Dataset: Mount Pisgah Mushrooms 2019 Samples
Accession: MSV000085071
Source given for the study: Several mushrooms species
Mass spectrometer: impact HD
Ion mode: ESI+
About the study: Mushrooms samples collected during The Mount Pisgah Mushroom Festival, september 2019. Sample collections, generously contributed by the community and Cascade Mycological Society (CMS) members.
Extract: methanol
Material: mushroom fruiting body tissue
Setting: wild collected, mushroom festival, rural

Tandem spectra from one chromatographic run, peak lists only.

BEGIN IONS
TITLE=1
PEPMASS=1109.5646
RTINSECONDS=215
86.0671 11
169.1123 21
171.0915 12
197.1081 26
235.0927 12
312.1478 12
328.1015 20
344.1357 20
344.1846 29
400.1813 19
427.1741 20
431.2205 10
496.2362 9
514.2490 31
515.2502 12
596.3049 86
597.3108 36
611.3043 15
682.3770 9
710.3760 65
711.3757 30
744.3638 11
857.4449 66
858.4471 28
859.4506 9
944.4799 26
945.4808 15
1109.5626 100
END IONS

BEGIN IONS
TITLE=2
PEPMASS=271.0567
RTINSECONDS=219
140.0245 5
142.0403 6
155.0366 5
167.0388 42
168.0410 5
169.0538 19
181.0553 8
185.0504 29
195.0352 61
196.0401 8
197.0500 9
211.0315 5
213.0466 7
225.0485 42
226.0525 5
229.0455 4
243.0602 100
244.0645 10
253.0442 5
END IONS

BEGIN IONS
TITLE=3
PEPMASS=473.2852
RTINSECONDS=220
81.0394 55
95.0563 60
105.0419 70
109.0732 56
110.0420 67
111.0528 63
139.0874 57
145.0775 56
162.0878 68
171.0598 69
173.0761 93
188.0502 67
199.1288 57
225.1077 68
227.1271 80
229.1075 54
263.1290 57
265.1458 77
281.1371 53
283.1544 59
284.1559 80
319.1809 67
429.2622 88
437.2616 72
455.2692 69
470.2837 100
471.2838 98
473.2807 86
END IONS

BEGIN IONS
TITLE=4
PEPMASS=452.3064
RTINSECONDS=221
83.0544 3
95.0311 3
110.0437 45
111.0502 5
112.0592 3
156.0538 38
157.0594 5
232.1519 2
237.1302 2
388.2879 2
406.2991 37
407.3020 11
408.3123 5
452.3059 100
END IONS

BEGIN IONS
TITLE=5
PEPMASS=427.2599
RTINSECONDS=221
72.0489 5
81.0386 3
98.0680 3
100.0473 4
101.0312 6
105.0431 3
107.0571 2
116.0426 4
118.0595 11
119.0588 3
137.0715 2
144.0775 6
145.0776 2
158.0368 3
160.0202 4
226.1297 3
256.1449 3
256.1745 3
258.0999 3
293.1951 3
307.1888 4
362.1758 3
392.2345 8
410.2455 6
424.2595 3
425.2403 14
425.2928 4
427.2600 100
END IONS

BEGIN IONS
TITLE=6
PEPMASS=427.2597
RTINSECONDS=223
93.0417 17
100.0468 18
101.0312 15
109.0733 13
111.0520 17
118.0590 21
119.0597 16
121.0745 12
139.0884 14
144.0778 25
149.0740 14
157.0788 12
175.0942 11
186.0839 14
190.1019 14
212.1098 22
238.1653 13
256.1389 19
268.1783 12
293.1945 17
297.1477 13
307.1851 12
407.2489 11
424.2640 14
424.2963 22
425.2449 84
425.2891 20
427.2573 100
END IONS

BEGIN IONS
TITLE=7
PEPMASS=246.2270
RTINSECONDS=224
70.0327 3
81.0398 1
88.0465 12
91.0257 1
93.0365 1
102.0617 3
104.0445 1
106.0573 13
107.0545 1
124.0619 1
131.0572 1
132.0573 1
132.0782 1
135.0905 2
136.0898 1
144.0634 1
155.0639 1
159.0635 1
164.1261 1
170.0759 1
175.1008 1
189.0682 1
200.1333 1
202.1974 6
228.2156 17
229.2195 3
244.1888 1
246.2269 100
END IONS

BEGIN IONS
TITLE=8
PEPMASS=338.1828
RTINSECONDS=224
86.0660 4
95.0572 5
105.0065 4
105.0419 9
107.0570 4
110.0429 8
130.0390 9
131.0612 4
137.0402 5
145.0739 4
146.0759 5
184.0964 5
194.1348 4
205.0744 4
208.0843 5
239.1126 4
248.1649 7
263.1591 10
266.1379 7
273.1827 5
288.1432 21
301.1820 6
306.1582 16
319.1912 16
320.2039 6
321.2417 5
336.2408 7
338.1841 100
END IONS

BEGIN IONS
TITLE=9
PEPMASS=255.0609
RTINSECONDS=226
154.0419 17
181.0553 100
182.0574 12
209.0524 62
210.0553 8
227.0640 92
228.0681 11
END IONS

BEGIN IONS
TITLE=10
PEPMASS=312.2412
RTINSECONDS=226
81.0385 7
93.0413 6
95.0309 5
95.0559 4
96.0393 5
97.0741 8
109.0738 5
110.0443 5
111.0506 5
125.0722 4
140.1187 100
141.1219 5
144.0563 4
234.1331 9
252.0857 12
310.1657 11
310.2036 6
END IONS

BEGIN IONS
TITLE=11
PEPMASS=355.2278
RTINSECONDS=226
79.0232 6
105.0407 6
109.0768 5
120.0540 10
133.0042 9
137.0722 14
173.0845 6
182.0571 9
184.1491 14
185.0874 7
185.1527 6
186.0849 7
197.0794 6
198.0950 20
210.0561 11
211.1053 7
216.0999 5
227.0664 16
228.0655 23
234.1346 7
259.1435 6
309.2146 12
335.2595 7
337.2099 7
353.1682 7
353.2159 26
353.2690 11
355.2296 100
END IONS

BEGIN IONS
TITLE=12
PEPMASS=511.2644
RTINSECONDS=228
133.0756 7
147.0936 6
149.1096 5
155.0828 8
165.1057 6
195.1181 9
229.0578 7
247.0702 8
251.0812 6
269.0923 9
277.2020 16
278.2057 11
287.1035 7
295.2158 6
296.2191 7
333.1609 8
351.1740 23
353.2196 9
369.1860 68
370.1929 13
385.1899 15
387.1975 100
388.2035 16
403.2004 12
465.3209 7
494.2882 7
509.3155 6
511.2639 33
END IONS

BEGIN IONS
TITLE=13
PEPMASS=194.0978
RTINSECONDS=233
77.0077 10
79.0229 11
91.0245 21
93.0405 22
103.0264 12
105.0424 37
106.0369 21
107.0453 21
108.0532 9
118.0385 27
120.0541 88
121.0376 7
121.0582 8
121.0741 10
122.0704 12
124.0139 17
124.0484 10
132.0556 41
133.0632 62
134.0701 18
138.0665 32
148.0882 72
149.0945 10
151.0405 15
152.0470 33
166.0642 37
166.1005 9
194.0975 100
END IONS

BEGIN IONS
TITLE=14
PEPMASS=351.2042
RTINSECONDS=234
91.0249 3
93.0383 3
95.0575 4
109.0725 5
110.0431 5
120.0532 4
122.0801 3
128.0430 3
130.0422 7
131.0569 3
133.0769 6
144.0542 3
146.0339 4
150.1079 3
175.0933 4
180.1243 3
193.0630 4
235.0764 4
240.1398 6
278.2018 4
303.2286 3
317.2125 6
331.1771 3
333.1956 3
334.2452 4
349.1906 5
349.2664 3
351.2038 100
END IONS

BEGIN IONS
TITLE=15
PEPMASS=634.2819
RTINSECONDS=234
130.0247 12
145.0363 35
153.0497 29
177.0116 34
199.0515 17
209.9939 66
211.0000 13
243.0271 9
264.0089 22
274.0887 11
275.0949 9
275.1865 8
276.1941 12
277.2025 38
291.1636 13
293.1977 13
294.2052 10
306.0621 8
309.1748 36
339.0443 100
340.0486 14
341.0424 7
341.1485 8
351.2054 11
445.2407 7
487.2233 7
632.2775 8
632.3553 6
END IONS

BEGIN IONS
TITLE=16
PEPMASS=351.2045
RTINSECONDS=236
79.0228 7
93.0413 13
95.0577 7
105.0413 19
109.0732 8
136.0499 7
147.0591 8
147.0938 10
159.0679 8
159.0927 10
175.1272 9
177.1182 7
187.0976 10
194.1346 10
196.1226 7
247.1667 7
251.1485 12
255.1585 8
258.1736 9
261.1611 8
277.1984 7
331.1896 9
333.1920 14
348.2574 8
349.1835 28
349.2448 9
349.2725 9
351.2043 100
END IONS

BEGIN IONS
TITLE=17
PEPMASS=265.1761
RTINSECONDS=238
121.0497 15
122.0574 34
123.0654 66
135.0663 21
136.0733 10
139.0623 6
149.0836 17
163.1004 8
177.1177 4
219.1683 40
220.1714 6
247.1647 100
248.1671 11
265.1760 24
END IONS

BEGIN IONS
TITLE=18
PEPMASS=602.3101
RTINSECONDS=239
161.9989 4
231.0248 7
277.2029 7
293.1982 9
295.2179 4
309.1772 12
326.2037 6
335.1933 4
343.2375 5
344.1292 5
352.2191 12
353.2186 5
370.2300 7
409.2415 6
455.2519 100
456.2556 28
457.2535 9
527.2768 9
599.3029 6
602.3107 4
END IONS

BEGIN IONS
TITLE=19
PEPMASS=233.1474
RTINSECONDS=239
133.0512 8
147.0679 9
148.0743 6
150.0542 3
161.0480 30
162.0529 3
165.1161 5
175.0658 15
176.0735 57
177.0768 8
209.1112 3
233.1478 100
END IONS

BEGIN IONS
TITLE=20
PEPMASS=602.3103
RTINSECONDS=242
231.0265 5
277.2030 5
309.1765 4
326.2036 15
335.1934 7
352.2205 17
353.2189 5
370.2318 7
455.2518 100
456.2549 29
457.2524 8
527.2751 11
END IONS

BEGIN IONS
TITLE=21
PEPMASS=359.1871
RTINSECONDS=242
79.0239 12
93.0405 19
105.0410 14
120.0544 16
130.0387 16
131.0379 8
133.0787 16
137.0746 8
139.0864 100
146.0348 8
157.0542 29
158.0378 47
159.0636 13
161.0858 9
163.0925 9
175.0652 33
190.1454 9
195.0907 8
203.0617 52
211.0535 8
235.0731 19
245.0316 18
247.0675 10
318.2293 17
339.1746 11
340.2724 9
343.2202 8
357.2474 13
END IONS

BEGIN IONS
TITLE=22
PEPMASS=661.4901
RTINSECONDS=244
109.0734 15
155.0836 100
156.0874 10
173.0957 71
174.0998 7
277.2031 10
295.2132 9
335.1735 5
353.2202 20
END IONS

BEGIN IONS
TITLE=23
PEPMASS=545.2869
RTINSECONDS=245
95.0554 16
109.0731 17
123.0532 16
135.0922 22
147.0922 17
149.1100 19
151.0871 36
161.1097 21
231.1936 16
249.2046 30
259.1889 21
275.1857 19
277.2025 100
278.2085 37
293.1983 37
295.2127 35
309.1774 37
327.1874 20
335.1934 21
353.2163 16
370.2311 16
398.2278 64
399.2194 41
416.2392 93
417.2410 21
528.2678 16
543.3315 17
545.2838 51
END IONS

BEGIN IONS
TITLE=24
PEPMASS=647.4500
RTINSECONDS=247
317.1969 17
335.2086 100
336.2118 20
353.2196 5
647.4497 5
END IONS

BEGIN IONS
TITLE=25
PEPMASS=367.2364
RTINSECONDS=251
125.0685 6
178.1006 3
184.1100 4
197.0292 5
215.0414 5
229.0554 6
233.0550 8
238.1628 4
239.0632 3
241.0578 3
247.0728 6
259.1130 5
277.1198 9
277.2101 3
287.1048 12
294.2314 7
305.1164 76
306.1205 11
312.2415 4
333.1124 32
333.1646 3
334.1216 6
347.2267 3
350.2967 14
351.1237 13
351.1751 4
365.2222 19
367.2351 100
END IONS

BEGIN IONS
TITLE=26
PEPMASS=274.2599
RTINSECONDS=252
70.0326 2
79.0253 1
81.0389 1
88.0458 9
91.0249 1
93.0401 1
95.0562 2
102.0625 4
105.0424 1
106.0581 10
107.0579 2
109.0735 1
119.0581 1
121.0740 1
133.0743 1
145.0776 1
147.0925 1
149.1105 1
212.2181 1
230.2314 4
256.2487 18
257.2516 2
274.2598 100
END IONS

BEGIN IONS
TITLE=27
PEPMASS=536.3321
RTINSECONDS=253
86.0661 4
104.0788 24
124.9736 4
184.0528 100
185.0553 6
518.3191 14
519.3237 4
534.3164 9
END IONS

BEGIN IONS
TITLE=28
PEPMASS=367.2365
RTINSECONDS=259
142.1346 5
144.0586 3
198.2025 36
199.2034 2
209.0211 2
365.2209 11
367.2355 100
END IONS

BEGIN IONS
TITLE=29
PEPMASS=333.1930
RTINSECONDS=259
81.0395 7
83.0543 7
93.0396 9
95.0562 18
107.0573 8
109.0742 18
119.0574 4
121.0746 6
123.0543 4
123.0908 5
131.0586 4
135.0897 5
141.1046 4
149.0716 4
149.1119 5
155.0832 8
155.1208 3
163.0885 5
168.1136 3
173.0961 5
204.0563 4
218.0671 3
246.2051 3
251.2221 4
261.2056 6
279.2112 5
331.1704 3
333.1928 100
END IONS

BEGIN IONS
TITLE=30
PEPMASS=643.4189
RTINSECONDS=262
333.1929 71
334.1971 15
335.2085 100
336.2119 15
END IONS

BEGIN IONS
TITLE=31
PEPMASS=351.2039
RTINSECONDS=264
79.0230 6
95.0548 9
105.0417 8
107.0605 10
109.0730 7
131.0590 5
133.0738 5
135.0904 4
145.0776 4
149.0730 5
155.0853 6
156.0548 5
159.0795 6
166.0990 5
177.1442 4
179.0915 5
193.1013 6
206.1442 5
211.0438 5
211.0759 10
237.0558 5
238.1402 4
245.0527 5
271.1056 4
333.1617 5
335.1787 6
349.1921 12
351.2029 100
END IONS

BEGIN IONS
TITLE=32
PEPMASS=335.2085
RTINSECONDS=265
79.0233 3
91.0262 3
93.0413 2
95.0540 4
103.0263 2
109.0714 2
111.0541 2
144.0563 2
145.0752 3
159.0932 2
160.0546 2
161.1055 2
176.1305 2
185.0729 3
190.1420 2
193.0290 3
193.1014 2
207.1386 2
229.0511 2
233.0989 2
236.1080 2
279.1959 2
287.2326 2
317.1641 2
317.1989 5
333.1910 10
333.2561 3
335.2076 100
END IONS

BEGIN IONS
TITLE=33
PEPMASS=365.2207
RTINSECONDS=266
83.0539 5
105.0386 4
109.0735 8
135.0905 5
139.0176 5
150.1046 6
152.0457 15
164.1200 4
185.1119 5
210.1316 11
227.0628 7
247.0652 9
251.1387 5
252.1581 7
302.2006 6
303.2005 6
320.2081 10
321.2105 5
330.1937 9
333.1633 5
337.1898 7
345.2451 9
346.2357 6
348.2180 5
351.1691 10
363.2017 10
363.2892 15
365.2215 100
END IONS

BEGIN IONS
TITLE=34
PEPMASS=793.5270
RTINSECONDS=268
335.2086 100
336.2131 18
479.2723 11
480.2761 6
481.2877 54
482.2911 16
483.3043 88
484.3066 20
485.3106 6
END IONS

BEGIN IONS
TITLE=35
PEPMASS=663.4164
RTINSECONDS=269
229.0573 8
231.0741 8
243.0743 5
247.0698 9
261.0870 7
333.1640 6
335.2081 31
336.2119 7
337.2625 10
348.2058 4
349.1897 6
351.1762 53
352.1804 13
353.2187 7
355.1728 4
357.1917 5
367.1696 6
369.1859 100
370.1892 23
387.1970 15
388.2009 4
663.4149 22
END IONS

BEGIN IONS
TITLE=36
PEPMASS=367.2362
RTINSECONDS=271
81.0401 2
91.0267 2
105.0438 2
107.0564 2
121.0395 3
134.0727 2
135.0540 2
137.0744 2
147.0556 2
158.0387 2
159.0909 2
165.0292 2
190.1049 2
208.1508 2
275.1958 2
277.1680 2
284.1163 3
297.1241 3
304.1883 2
308.2473 3
315.1337 5
321.1733 2
333.1635 3
347.2144 2
351.1705 4
352.1904 8
365.2193 33
367.2362 100
END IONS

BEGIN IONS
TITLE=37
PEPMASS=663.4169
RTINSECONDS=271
333.1626 44
334.1658 9
335.2083 48
336.2099 10
337.2641 8
348.2031 9
349.1882 36
349.2222 14
350.1930 8
350.2241 5
351.1750 100
352.1773 23
353.1836 9
353.2197 28
355.1736 4
369.1863 52
370.1893 14
371.1980 10
387.1985 9
645.4081 6
663.4164 19
END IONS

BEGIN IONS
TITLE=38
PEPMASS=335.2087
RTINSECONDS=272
79.0246 2
81.0377 3
95.0199 3
95.0563 4
107.0576 2
109.0742 5
111.0538 3
119.0589 4
120.0551 5
121.0734 2
133.0771 3
134.0713 3
147.0960 4
155.0866 5
187.0921 2
195.0498 2
199.0194 2
213.0607 3
229.0605 3
241.0990 2
247.0723 5
259.0717 3
259.1064 4
294.2292 6
297.1212 2
319.2171 3
333.1921 34
335.2095 100
END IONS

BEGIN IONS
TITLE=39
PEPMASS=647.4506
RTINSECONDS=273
333.1931 8
335.2097 28
336.2118 5
337.2238 100
338.2285 15
437.1853 4
END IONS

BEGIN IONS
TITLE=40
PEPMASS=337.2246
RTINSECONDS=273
81.0385 4
95.0562 2
105.0429 2
107.0584 3
121.0732 2
131.0616 3
149.1088 2
195.0784 3
232.1893 2
335.2076 49
337.2232 100
END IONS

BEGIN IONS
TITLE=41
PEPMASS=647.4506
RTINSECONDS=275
331.1768 4
335.2085 100
336.2117 21
337.2224 10
END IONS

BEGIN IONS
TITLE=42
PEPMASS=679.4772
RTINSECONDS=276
335.2088 46
336.2115 8
337.2236 14
365.2201 26
366.2234 7
367.2364 100
368.2404 23
END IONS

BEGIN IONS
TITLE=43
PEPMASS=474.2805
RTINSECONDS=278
211.1019 4
254.1757 5
300.1838 7
302.1619 20
303.1656 4
306.2663 10
318.1945 18
319.1980 6
325.2135 5
410.2595 8
438.2586 5
456.2684 100
457.2715 31
458.2738 5
474.2802 32
END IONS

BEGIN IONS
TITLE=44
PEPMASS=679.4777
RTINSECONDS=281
331.2135 7
332.2171 5
333.1933 35
334.1953 7
335.2086 18
336.2129 4
349.2252 100
350.2284 96
351.1757 5
351.2304 15
363.2037 6
365.2187 5
367.2362 86
368.2402 19
369.1856 9
END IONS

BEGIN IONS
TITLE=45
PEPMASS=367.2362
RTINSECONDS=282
79.0220 4
125.0684 4
151.0878 4
159.0934 3
173.1103 3
195.0774 9
196.0851 3
265.1725 3
277.2065 5
315.1534 7
333.1665 9
333.1938 7
334.1938 6
335.1800 3
347.2600 6
349.2231 4
351.1692 12
365.2205 79
367.2355 100
END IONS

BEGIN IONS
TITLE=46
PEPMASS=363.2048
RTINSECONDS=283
81.0392 1
95.0562 1
135.0938 1
136.0968 1
151.0869 1
155.0830 1
164.0879 1
169.0790 1
195.0790 1
231.0847 1
247.0812 1
313.1630 7
314.1664 2
315.1747 1
331.1760 12
332.1795 2
333.1674 1
333.1956 1
337.2009 1
343.2039 1
345.2418 1
351.1733 1
361.2314 1
361.2819 1
363.2048 100
END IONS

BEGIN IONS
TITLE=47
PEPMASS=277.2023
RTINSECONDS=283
67.0213 14
77.0079 15
79.0221 38
81.0385 23
91.0245 45
93.0401 100
95.0200 21
105.0154 13
105.0411 62
107.0590 54
109.0726 21
117.0419 14
119.0593 31
121.0742 39
129.0438 17
131.0586 16
133.0768 42
135.0915 34
136.9058 33
147.0936 23
149.1086 17
151.0882 13
154.9171 19
166.0640 31
171.0925 15
172.9319 16
175.1234 13
277.2024 50
END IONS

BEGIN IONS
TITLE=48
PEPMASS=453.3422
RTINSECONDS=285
128.0459 1
175.1005 1
187.1025 6
188.1073 2
212.1124 4
213.1178 1
225.1188 1
226.1284 1
227.1373 5
228.1411 1
241.1559 1
282.2657 1
283.2052 1
297.2195 1
337.2139 1
355.2288 10
356.2317 3
453.3418 100
END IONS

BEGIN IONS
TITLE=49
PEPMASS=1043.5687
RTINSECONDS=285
88.0087 9
106.0214 17
154.9884 9
172.9967 5
184.0522 7
245.2105 7
260.0426 5
263.2233 13
337.2637 100
338.2665 21
339.2640 8
349.1848 9
350.2587 5
355.1784 15
371.1728 10
387.2013 8
417.2350 11
473.1954 7
504.2716 16
505.2742 8
520.3445 7
522.2794 47
523.2825 16
560.2336 5
566.2353 6
714.3699 6
715.4023 5
717.3896 8
END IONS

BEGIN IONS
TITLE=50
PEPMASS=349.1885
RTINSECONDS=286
81.0388 8
91.0253 4
95.0191 4
95.0558 10
107.0567 6
109.0728 3
121.0751 3
131.0582 4
135.0900 4
137.0721 5
145.0776 3
149.1090 7
159.0933 5
163.1284 4
211.0446 10
212.0488 5
218.0586 3
229.0566 12
230.0588 4
247.0704 15
248.0738 4
261.2062 7
312.2201 3
330.2331 4
331.1430 4
347.1420 4
347.2032 3
349.1887 100
END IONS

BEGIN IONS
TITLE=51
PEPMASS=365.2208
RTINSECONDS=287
79.0205 1
95.0563 1
107.0583 1
135.0562 3
138.0405 1
163.0616 1
183.0456 1
193.1008 4
194.0699 1
195.0793 20
196.0845 2
211.0454 2
217.0581 2
229.0572 4
231.0531 1
247.0716 5
337.1933 1
345.2452 4
363.2033 4
363.2569 3
365.2195 100
END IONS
